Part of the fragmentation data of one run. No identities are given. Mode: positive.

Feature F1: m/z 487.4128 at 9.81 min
87.108[13%], 119.091[13%], 158.963[15%], 180.144[12%], 181.037[12%], 216.913[11%], 219.139[11%], 235.133[13%], 262.119[10%], 263.148[16%], 275.164[10%], 319.186[13%], 347.219[12%], 357.335[10%], 372.758[10%], 389.337[10%], 416.254[10%], 420.345[10%], 484.536[17%], 485.368[18%], 485.400[34%], 487.410[100%]

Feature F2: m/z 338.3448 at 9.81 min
107.084[71%], 119.085[73%], 123.039[73%], 135.083[71%], 140.980[90%], 142.157[67%], 151.151[90%], 161.133[88%], 163.069[88%], 171.025[69%], 179.109[98%], 189.160[69%], 195.094[88%], 204.820[65%], 209.141[90%], 221.126[75%], 238.085[76%], 262.145[73%], 265.131[73%], 275.091[100%], 296.346[63%], 297.337[73%]

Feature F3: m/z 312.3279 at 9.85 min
108.075[10%], 109.066[14%], 116.076[2%], 123.044[15%], 123.114[10%], 151.114[12%], 158.098[11%], 163.150[14%], 185.095[13%], 187.113[9%], 201.069[14%], 213.091[9%], 261.179[14%], 269.266[9%], 296.189[10%], 296.319[10%], 310.220[8%], 312.326[100%]

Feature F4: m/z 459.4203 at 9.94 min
123.085[8%], 193.082[18%], 205.125[7%], 247.080[8%], 252.130[7%], 255.055[7%], 273.255[8%], 291.144[7%], 291.236[8%], 371.249[7%], 387.232[8%], 391.135[8%], 393.240[9%], 399.314[7%], 426.241[7%], 443.343[14%], 457.213[7%], 457.295[11%], 457.322[10%], 457.350[11%], 457.402[17%], 459.415[100%]

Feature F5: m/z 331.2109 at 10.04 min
111.041[14%], 129.981[17%], 133.110[23%], 153.051[13%], 182.024[12%], 182.164[11%], 196.975[12%], 216.068[12%], 217.117[16%], 218.194[16%], 223.123[14%], 231.137[13%], 240.264[15%], 252.210[8%], 267.782[14%], 272.115[14%], 272.947[8%], 305.207[18%], 311.112[16%], 329.198[33%], 331.212[100%]

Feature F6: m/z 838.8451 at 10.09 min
158.963[18%], 175.002[17%], 179.072[18%], 196.110[19%], 226.951[25%], 305.182[30%], 353.059[18%], 362.266[32%], 362.928[73%], 367.066[17%], 408.294[27%], 430.917[40%], 431.919[18%], 472.992[18%], 480.543[26%], 494.567[57%], 495.565[100%], 496.564[27%], 497.348[19%], 498.911[53%], 499.116[19%], 566.896[20%]

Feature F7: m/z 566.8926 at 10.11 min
78.939[11%], 90.981[11%], 104.113[12%], 137.135[10%], 139.032[10%], 158.964[38%], 173.129[11%], 226.951[100%], 232.904[11%], 249.179[12%], 281.175[10%], 377.261[13%], 429.296[10%], 450.319[11%], 467.535[11%], 499.439[14%], 563.367[12%], 563.441[12%], 564.380[14%], 564.898[15%], 565.338[17%], 565.379[27%]

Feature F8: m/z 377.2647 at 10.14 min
137.098[36%], 141.187[31%], 149.095[39%], 163.114[69%], 193.076[27%], 198.982[28%], 218.114[32%], 231.051[31%], 235.131[31%], 241.152[27%], 247.176[37%], 261.149[34%], 263.163[27%], 277.144[53%], 289.217[29%], 317.171[36%], 331.261[32%], 362.188[31%], 375.179[30%], 375.208[100%], 375.238[100%], 377.262[34%]

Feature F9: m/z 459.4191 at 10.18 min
147.037[51%], 158.041[61%], 158.968[47%], 195.139[45%], 212.030[47%], 226.960[58%], 231.101[49%], 247.851[64%], 249.180[48%], 297.170[82%], 371.235[51%], 389.261[56%], 393.214[48%], 397.317[48%], 401.296[47%], 401.322[56%], 405.310[47%], 456.262[50%], 457.320[77%], 457.355[78%], 457.403[85%], 459.416[100%]

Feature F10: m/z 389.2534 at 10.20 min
138.095[6%], 149.020[5%], 149.139[6%], 167.060[5%], 174.123[6%], 193.045[5%], 197.154[6%], 203.106[5%], 217.108[5%], 218.047[5%], 223.985[6%], 247.124[6%], 255.126[7%], 261.150[5%], 303.120[6%], 328.180[7%], 333.170[5%], 341.187[8%], 342.201[6%], 387.176[5%], 387.234[17%], 389.250[100%]

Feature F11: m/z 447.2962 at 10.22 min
125.018[6%], 149.056[6%], 163.074[6%], 177.954[6%], 221.114[7%], 235.128[7%], 260.147[6%], 263.135[6%], 267.156[6%], 293.175[6%], 315.197[7%], 320.215[9%], 359.243[7%], 359.284[6%], 389.231[6%], 389.297[7%], 445.209[7%], 445.225[10%], 445.240[12%], 445.284[10%], 445.354[16%], 447.292[100%]

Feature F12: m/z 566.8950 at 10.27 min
109.108[18%], 158.964[91%], 177.046[13%], 177.130[12%], 226.951[100%], 235.097[12%], 235.131[12%], 254.297[14%], 262.253[17%], 266.246[12%], 268.298[12%], 280.264[21%], 295.187[19%], 296.125[14%], 366.910[14%], 490.237[15%], 520.593[17%], 540.345[12%], 564.387[29%], 564.634[18%], 565.316[20%], 565.372[21%]

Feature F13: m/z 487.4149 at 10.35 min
55.065[59%], 96.087[54%], 158.964[70%], 163.031[49%], 177.051[54%], 191.071[64%], 215.119[56%], 268.089[57%], 278.180[57%], 296.333[57%], 305.166[54%], 331.247[67%], 333.193[49%], 359.257[52%], 360.265[56%], 368.165[51%], 372.248[53%], 429.256[85%], 443.328[62%], 484.541[51%], 485.280[74%], 485.393[100%]

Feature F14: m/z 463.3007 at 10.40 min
126.954[8%], 158.959[11%], 176.043[8%], 193.083[9%], 253.112[8%], 281.100[8%], 290.867[8%], 308.150[8%], 335.178[8%], 337.162[11%], 345.228[8%], 371.238[11%], 389.276[11%], 397.170[8%], 415.262[8%], 416.289[8%], 444.347[9%], 460.352[12%], 461.273[11%], 461.326[17%], 461.357[21%], 463.300[100%]

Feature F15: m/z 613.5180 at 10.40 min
123.093[11%], 217.120[11%], 223.132[12%], 226.949[17%], 255.289[11%], 257.156[13%], 275.125[12%], 289.240[11%], 305.184[11%], 319.158[18%], 333.223[13%], 341.161[12%], 387.153[11%], 407.021[12%], 441.131[12%], 457.439[12%], 513.375[16%], 514.472[13%], 610.386[15%], 611.388[15%], 611.505[32%], 613.522[100%]

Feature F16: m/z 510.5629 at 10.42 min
109.106[5%], 111.044[5%], 123.081[5%], 151.159[5%], 158.963[5%], 209.084[5%], 254.283[13%], 256.263[10%], 258.275[8%], 282.325[6%], 283.319[8%], 284.296[8%], 286.312[7%], 325.163[5%], 416.402[5%], 453.248[5%], 465.525[5%], 492.543[15%], 507.330[13%], 508.329[14%], 508.546[19%], 510.562[100%]

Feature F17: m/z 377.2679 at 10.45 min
94.951[27%], 109.100[27%], 110.081[27%], 128.109[31%], 172.125[28%], 175.039[42%], 205.091[29%], 207.131[27%], 231.065[37%], 237.107[28%], 237.137[28%], 261.157[32%], 263.155[28%], 279.154[33%], 279.204[37%], 317.130[28%], 317.200[72%], 320.201[37%], 321.230[28%], 333.397[31%], 375.241[91%], 377.267[100%]

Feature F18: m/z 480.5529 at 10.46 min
111.096[5%], 126.127[5%], 137.113[6%], 158.964[8%], 164.148[5%], 197.073[5%], 226.959[7%], 254.279[13%], 255.298[5%], 286.317[7%], 293.135[5%], 295.292[6%], 306.202[5%], 322.176[6%], 324.147[5%], 343.192[7%], 356.008[6%], 361.191[7%], 436.484[15%], 464.476[6%], 464.527[11%], 480.551[100%]

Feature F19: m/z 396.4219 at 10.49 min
109.099[16%], 121.060[15%], 123.117[15%], 125.063[15%], 144.135[16%], 158.150[22%], 160.121[18%], 169.042[18%], 175.149[20%], 177.088[15%], 180.986[15%], 195.175[15%], 208.118[15%], 229.196[18%], 259.093[15%], 284.292[29%], 336.182[18%], 360.174[15%], 394.165[15%], 394.331[15%], 394.406[16%], 396.422[100%]

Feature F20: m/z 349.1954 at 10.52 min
60.000[74%], 109.097[74%], 113.059[67%], 123.044[80%], 162.817[65%], 171.037[78%], 172.974[100%], 179.151[82%], 197.081[80%], 219.089[78%], 221.116[61%], 233.108[67%], 237.066[74%], 253.136[65%], 263.161[63%], 275.176[89%], 277.184[80%], 289.120[100%], 289.158[65%], 347.151[80%], 347.217[82%], 347.256[74%]

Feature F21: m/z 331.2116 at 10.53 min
109.149[8%], 125.021[7%], 135.043[9%], 137.065[12%], 137.105[14%], 157.100[9%], 163.071[10%], 179.079[8%], 193.086[13%], 229.095[8%], 235.133[13%], 240.800[7%], 255.147[7%], 259.111[7%], 262.305[7%], 269.105[8%], 271.117[8%], 275.153[6%], 283.073[9%], 327.843[6%], 329.194[16%], 331.207[100%]

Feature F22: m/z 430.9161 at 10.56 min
123.079[9%], 151.043[11%], 158.965[42%], 181.080[9%], 193.098[10%], 207.102[9%], 209.075[9%], 219.180[11%], 220.133[9%], 226.950[100%], 247.171[9%], 249.225[10%], 259.118[10%], 295.094[9%], 295.826[9%], 349.180[11%], 363.256[12%], 373.194[13%], 429.262[33%], 429.290[39%], 429.322[39%], 429.364[12%]

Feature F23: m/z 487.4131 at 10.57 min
123.044[18%], 149.137[17%], 151.127[16%], 159.118[15%], 173.050[14%], 217.046[14%], 263.090[16%], 263.129[15%], 274.128[20%], 332.223[15%], 346.307[17%], 359.241[15%], 364.223[15%], 401.306[20%], 401.331[19%], 422.265[15%], 427.241[16%], 429.367[19%], 485.285[27%], 485.360[16%], 485.403[16%], 487.412[100%]

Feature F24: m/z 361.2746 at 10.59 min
121.061[42%], 122.097[33%], 123.040[41%], 134.040[30%], 158.967[100%], 177.001[37%], 210.078[39%], 219.141[32%], 226.953[30%], 235.131[36%], 237.116[36%], 274.267[36%], 275.158[34%], 302.170[33%], 302.834[42%], 303.136[34%], 303.191[32%], 305.208[46%], 306.221[33%], 325.105[37%], 344.215[37%], 359.258[68%]

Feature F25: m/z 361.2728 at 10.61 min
90.979[28%], 121.103[36%], 149.026[33%], 158.964[100%], 161.106[24%], 161.133[27%], 165.086[23%], 167.107[29%], 188.915[28%], 191.066[26%], 192.068[24%], 237.202[26%], 245.095[36%], 249.154[23%], 258.962[24%], 263.175[28%], 269.120[24%], 284.198[26%], 307.214[26%], 314.206[38%], 343.190[24%], 359.254[38%]

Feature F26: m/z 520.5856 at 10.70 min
123.041[9%], 191.087[5%], 219.101[6%], 249.074[6%], 249.108[7%], 262.251[8%], 321.160[6%], 385.271[7%], 412.325[5%], 419.241[6%], 430.378[6%], 449.273[7%], 457.387[5%], 517.356[6%], 517.446[8%], 518.370[5%], 518.394[7%], 518.402[8%], 518.469[7%], 518.813[6%], 518.844[8%], 520.581[100%]

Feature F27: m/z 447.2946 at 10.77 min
107.080[6%], 158.962[8%], 178.098[7%], 178.989[7%], 193.089[9%], 219.074[6%], 241.045[5%], 263.165[5%], 277.109[6%], 281.136[6%], 333.208[5%], 343.181[6%], 359.147[5%], 359.293[8%], 376.221[5%], 377.264[6%], 417.266[6%], 435.887[5%], 445.252[13%], 445.277[28%], 445.358[19%], 447.292[100%]

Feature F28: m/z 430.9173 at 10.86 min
122.096[10%], 158.963[58%], 164.087[10%], 166.126[11%], 215.104[10%], 217.161[11%], 226.951[100%], 249.175[10%], 258.280[9%], 277.149[9%], 303.191[10%], 319.185[15%], 333.206[11%], 341.226[9%], 363.186[14%], 377.218[9%], 429.235[16%], 429.245[13%], 429.258[12%], 429.313[15%], 429.321[19%], 429.329[21%]

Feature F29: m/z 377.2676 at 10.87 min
122.039[37%], 166.845[40%], 170.962[34%], 175.038[37%], 195.083[39%], 211.097[34%], 227.128[36%], 233.169[38%], 247.168[34%], 251.120[35%], 263.122[33%], 289.239[45%], 293.169[34%], 295.163[38%], 305.141[34%], 317.171[40%], 318.180[33%], 319.153[37%], 331.274[42%], 359.206[40%], 359.242[33%], 375.250[100%]

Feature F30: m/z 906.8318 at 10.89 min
158.965[29%], 261.144[19%], 276.162[24%], 294.937[17%], 299.119[17%], 362.928[74%], 409.417[21%], 410.448[42%], 430.913[82%], 439.127[18%], 461.382[18%], 474.938[17%], 494.566[100%], 495.568[52%], 497.579[21%], 498.904[22%], 499.904[41%], 508.585[17%], 509.578[23%], 520.080[21%], 566.872[36%], 627.474[19%]

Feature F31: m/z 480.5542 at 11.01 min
107.088[12%], 136.049[11%], 137.131[10%], 189.086[14%], 193.080[10%], 214.249[12%], 235.121[17%], 254.116[12%], 265.154[10%], 279.140[12%], 283.310[11%], 291.158[11%], 309.173[15%], 323.205[10%], 348.266[11%], 362.398[11%], 363.422[11%], 464.509[15%], 465.536[10%], 477.792[14%], 478.338[15%], 480.548[100%]

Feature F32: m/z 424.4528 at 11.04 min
125.106[28%], 154.166[29%], 165.055[40%], 172.065[30%], 172.170[51%], 177.093[28%], 179.102[47%], 183.102[35%], 201.128[29%], 209.083[40%], 221.118[30%], 237.109[44%], 255.123[31%], 285.289[33%], 296.332[31%], 324.208[30%], 339.181[31%], 355.182[29%], 373.316[31%], 422.251[31%], 422.439[35%], 424.453[100%]

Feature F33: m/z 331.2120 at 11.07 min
105.067[13%], 127.072[17%], 144.076[12%], 163.148[15%], 165.964[8%], 179.099[17%], 192.068[14%], 217.047[16%], 221.861[8%], 233.118[17%], 240.277[24%], 261.135[7%], 263.123[14%], 268.262[13%], 273.154[10%], 275.128[17%], 275.161[13%], 317.006[13%], 329.176[11%], 329.184[10%], 329.256[8%], 331.209[100%]

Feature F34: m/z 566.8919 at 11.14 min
151.149[7%], 158.963[44%], 191.106[7%], 226.949[100%], 227.955[9%], 284.293[18%], 294.181[8%], 303.186[8%], 337.181[8%], 362.923[9%], 402.171[7%], 501.470[9%], 512.332[9%], 512.557[8%], 523.383[7%], 563.368[18%], 564.371[16%], 564.496[8%], 564.601[8%], 564.637[9%], 565.353[14%], 565.384[16%]

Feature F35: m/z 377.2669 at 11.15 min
109.101[34%], 123.044[39%], 127.041[42%], 163.066[35%], 170.962[43%], 175.029[36%], 195.102[35%], 229.117[61%], 238.118[40%], 249.110[62%], 259.134[34%], 263.159[48%], 284.304[39%], 315.126[38%], 319.153[35%], 331.183[34%], 359.244[34%], 359.268[36%], 375.143[46%], 375.159[34%], 375.174[39%], 375.242[100%]

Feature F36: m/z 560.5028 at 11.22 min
119.065[7%], 122.099[8%], 135.086[9%], 193.088[7%], 258.165[7%], 275.168[7%], 293.168[14%], 299.167[8%], 305.140[8%], 403.219[7%], 411.360[7%], 473.417[9%], 501.336[8%], 504.239[7%], 504.824[7%], 537.849[7%], 556.875[7%], 557.412[14%], 557.486[16%], 558.487[12%], 558.549[7%], 560.497[100%]

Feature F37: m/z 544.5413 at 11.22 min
123.041[55%], 158.973[55%], 165.093[58%], 218.921[61%], 226.251[60%], 231.095[59%], 249.144[58%], 270.077[58%], 289.212[100%], 343.230[62%], 431.260[56%], 438.293[56%], 487.403[65%], 487.440[66%], 489.241[61%], 514.769[61%], 541.429[92%], 541.495[75%], 541.618[59%], 542.497[58%], 542.558[81%], 542.827[74%]

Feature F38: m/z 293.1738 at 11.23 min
107.084[42%], 110.104[36%], 123.040[37%], 150.067[38%], 155.025[45%], 158.965[41%], 160.129[100%], 166.082[40%], 172.016[35%], 181.083[58%], 192.077[38%], 233.118[12%], 237.156[35%], 291.188[51%]

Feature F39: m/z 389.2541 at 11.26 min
107.113[5%], 175.033[5%], 184.987[6%], 193.081[7%], 205.079[4%], 251.110[4%], 290.184[6%], 291.160[4%], 293.141[5%], 296.325[5%], 301.100[6%], 317.225[6%], 321.200[5%], 329.165[4%], 331.211[4%], 331.258[5%], 332.208[5%], 334.290[4%], 336.389[6%], 341.192[4%], 387.230[7%], 389.250[100%]

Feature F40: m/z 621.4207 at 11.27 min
111.005[11%], 191.929[11%], 216.924[17%], 226.954[25%], 233.065[13%], 237.176[12%], 255.292[12%], 256.262[12%], 264.085[12%], 295.107[11%], 347.259[13%], 349.243[12%], 353.204[11%], 448.298[11%], 476.421[12%], 504.478[12%], 517.344[12%], 520.576[23%], 618.430[12%], 618.487[13%], 619.393[21%], 621.415[100%]

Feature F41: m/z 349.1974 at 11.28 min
107.084[38%], 122.098[36%], 123.041[44%], 151.080[41%], 167.109[38%], 181.082[40%], 185.130[36%], 191.092[41%], 193.085[39%], 233.117[38%], 235.125[39%], 238.109[37%], 261.201[47%], 263.122[38%], 263.193[37%], 289.181[38%], 291.076[46%], 293.206[68%], 329.182[38%], 330.147[50%], 347.203[100%], 347.253[58%]

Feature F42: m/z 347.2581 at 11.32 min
123.083[82%], 132.988[83%], 135.007[60%], 137.061[72%], 144.081[57%], 181.120[72%], 182.115[95%], 185.117[78%], 195.108[65%], 219.003[60%], 219.186[58%], 233.150[63%], 239.031[58%], 247.127[60%], 278.186[68%], 285.174[57%], 291.159[68%], 291.229[58%], 330.288[60%], 345.200[100%], 345.231[98%], 347.255[57%]

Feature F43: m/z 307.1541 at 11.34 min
127.106[47%], 136.084[48%], 181.085[36%], 193.120[44%], 207.096[44%], 219.151[51%], 219.183[12%], 221.277[10%], 235.127[45%], 239.019[49%], 239.118[27%], 247.174[49%], 249.225[42%], 251.120[15%], 279.083[32%], 305.159[100%], 307.153[44%]

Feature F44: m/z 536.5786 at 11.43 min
109.102[20%], 125.113[12%], 137.106[14%], 221.258[12%], 254.285[17%], 256.261[23%], 268.293[16%], 282.315[14%], 284.296[28%], 285.296[23%], 331.197[13%], 347.128[11%], 361.268[13%], 395.263[18%], 434.233[12%], 492.554[13%], 495.266[21%], 533.401[19%], 534.336[30%], 534.554[15%], 534.596[32%], 536.578[100%]

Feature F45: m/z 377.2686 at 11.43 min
121.061[34%], 158.963[30%], 163.077[29%], 166.095[30%], 175.040[34%], 176.099[30%], 195.098[37%], 202.008[36%], 223.094[31%], 235.136[32%], 239.165[30%], 245.211[34%], 249.112[34%], 250.119[32%], 252.884[38%], 275.165[50%], 295.150[32%], 319.223[32%], 341.191[33%], 359.186[32%], 375.234[100%], 375.343[34%]

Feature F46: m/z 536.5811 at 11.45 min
137.059[14%], 146.883[15%], 151.149[15%], 254.283[18%], 256.260[35%], 268.298[17%], 270.281[15%], 282.318[25%], 284.294[36%], 285.292[18%], 301.154[15%], 475.330[19%], 492.545[25%], 494.517[20%], 495.254[27%], 497.287[14%], 533.323[32%], 533.385[27%], 534.392[17%], 534.566[33%], 534.604[20%], 536.579[100%]

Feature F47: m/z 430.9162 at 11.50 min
90.976[46%], 96.030[20%], 113.064[20%], 116.055[19%], 151.075[18%], 155.858[24%], 158.964[100%], 161.107[18%], 205.079[17%], 206.052[21%], 226.949[43%], 245.132[21%], 256.176[19%], 259.128[18%], 277.152[21%], 331.197[18%], 343.192[18%], 371.311[18%], 373.229[30%], 389.174[18%], 429.262[41%], 429.308[18%]

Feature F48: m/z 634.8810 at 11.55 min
133.090[10%], 137.059[18%], 153.086[10%], 158.967[21%], 193.079[15%], 207.098[9%], 226.951[100%], 227.272[9%], 227.950[14%], 230.981[9%], 265.165[10%], 269.153[11%], 297.116[10%], 307.710[11%], 322.073[9%], 362.286[10%], 362.938[12%], 387.203[9%], 405.341[9%], 529.429[11%], 561.993[10%], 621.612[9%]

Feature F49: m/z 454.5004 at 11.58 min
135.081[7%], 139.106[6%], 163.067[6%], 198.224[6%], 207.103[7%], 217.114[5%], 225.096[6%], 226.249[24%], 227.185[7%], 227.255[9%], 254.285[18%], 255.292[7%], 256.304[7%], 258.281[10%], 259.279[5%], 266.280[6%], 301.018[7%], 355.243[6%], 361.702[6%], 436.491[16%], 452.456[6%], 454.499[100%]

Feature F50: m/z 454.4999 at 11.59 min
144.983[5%], 162.942[4%], 182.121[5%], 202.223[4%], 207.140[5%], 209.072[9%], 226.253[18%], 227.253[16%], 231.250[12%], 238.015[4%], 240.265[9%], 254.283[15%], 255.287[7%], 258.280[9%], 282.317[6%], 305.973[5%], 387.105[5%], 392.193[5%], 405.312[6%], 436.487[10%], 437.484[6%], 454.497[100%]

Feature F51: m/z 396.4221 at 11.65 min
95.087[66%], 109.102[73%], 123.093[77%], 163.073[72%], 165.086[91%], 177.098[73%], 178.996[100%], 190.095[66%], 191.106[75%], 194.200[75%], 219.151[73%], 235.132[67%], 237.110[94%], 251.165[67%], 270.283[77%], 294.203[86%], 307.186[77%], 308.184[80%], 323.159[77%], 393.214[70%], 393.999[72%], 394.219[69%]

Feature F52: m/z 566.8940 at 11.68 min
158.963[18%], 165.132[5%], 165.165[5%], 226.951[100%], 227.957[5%], 254.294[6%], 256.262[10%], 277.171[4%], 284.297[11%], 424.257[5%], 429.298[5%], 454.498[7%], 501.365[5%], 505.281[4%], 512.424[5%], 563.377[15%], 563.470[6%], 564.379[16%], 564.601[10%], 565.271[5%], 565.316[6%], 565.369[13%]

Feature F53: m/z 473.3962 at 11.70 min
116.048[40%], 119.048[23%], 121.100[24%], 125.109[21%], 125.882[24%], 148.950[35%], 153.053[21%], 172.110[34%], 181.091[29%], 249.081[33%], 329.186[26%], 362.286[23%], 387.318[23%], 407.235[28%], 415.211[24%], 415.351[28%], 417.370[24%], 425.287[22%], 429.310[22%], 436.961[27%], 471.325[52%], 473.393[100%]

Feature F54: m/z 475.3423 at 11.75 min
125.103[54%], 137.054[44%], 158.963[51%], 235.125[60%], 237.081[50%], 267.948[45%], 273.137[47%], 279.169[49%], 324.282[48%], 325.211[50%], 339.128[45%], 387.197[53%], 387.246[51%], 398.276[45%], 405.342[63%], 415.243[54%], 429.279[61%], 433.396[47%], 457.325[51%], 473.277[95%], 473.312[83%], 473.387[100%]

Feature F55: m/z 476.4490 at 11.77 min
113.131[11%], 139.035[13%], 149.090[12%], 164.921[12%], 195.074[12%], 207.025[11%], 293.165[13%], 303.166[12%], 305.208[17%], 319.222[18%], 321.172[14%], 343.140[17%], 345.225[15%], 347.200[12%], 414.239[12%], 419.275[18%], 439.275[12%], 473.398[19%], 474.341[17%], 474.347[19%], 474.406[18%], 476.450[100%]

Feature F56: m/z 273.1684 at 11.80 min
93.072[22%], 95.091[48%], 103.011[36%], 135.116[29%], 153.086[29%], 158.967[29%], 175.131[16%], 186.127[10%], 200.117[29%], 205.123[26%], 241.727[46%], 273.169[100%]

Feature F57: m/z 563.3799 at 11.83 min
158.963[24%], 165.104[10%], 195.067[10%], 226.952[100%], 256.259[9%], 282.309[9%], 284.298[23%], 296.303[12%], 319.189[11%], 361.232[9%], 361.279[10%], 379.237[8%], 389.251[10%], 427.334[9%], 560.381[11%], 560.443[9%], 561.351[25%], 561.367[12%], 561.446[23%], 561.486[10%], 561.517[22%], 563.377[95%]

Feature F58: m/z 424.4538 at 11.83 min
73.975[13%], 133.104[12%], 142.082[12%], 148.967[12%], 161.063[12%], 164.080[12%], 172.170[35%], 177.086[14%], 181.084[14%], 186.180[20%], 192.947[12%], 195.101[23%], 223.089[12%], 287.159[12%], 291.781[14%], 309.080[14%], 325.160[14%], 333.183[12%], 355.224[12%], 406.460[14%], 422.235[19%], 424.453[100%]

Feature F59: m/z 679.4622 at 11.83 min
123.038[23%], 226.955[35%], 240.173[24%], 279.121[26%], 279.161[29%], 321.263[27%], 355.071[35%], 358.165[25%], 359.028[24%], 366.142[24%], 427.289[24%], 448.213[23%], 489.326[26%], 551.332[27%], 553.397[25%], 607.399[64%], 608.397[40%], 609.357[28%], 663.453[78%], 677.452[50%], 677.521[23%], 679.459[100%]

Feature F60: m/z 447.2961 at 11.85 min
121.934[5%], 162.975[6%], 203.104[5%], 207.094[7%], 233.076[7%], 233.114[5%], 235.091[5%], 235.133[8%], 291.149[7%], 294.142[7%], 307.193[9%], 347.278[8%], 358.119[6%], 359.254[7%], 360.296[5%], 381.187[7%], 444.314[6%], 445.251[31%], 445.281[10%], 445.327[29%], 445.367[10%], 447.293[100%]

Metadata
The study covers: Acropora, Porites
Mass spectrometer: maXis
Transect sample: C
Setting: Malden island
Method: maXis qTOF positive mode
Extract: 70% methanol
Material: coral or algae tissue disc
Title: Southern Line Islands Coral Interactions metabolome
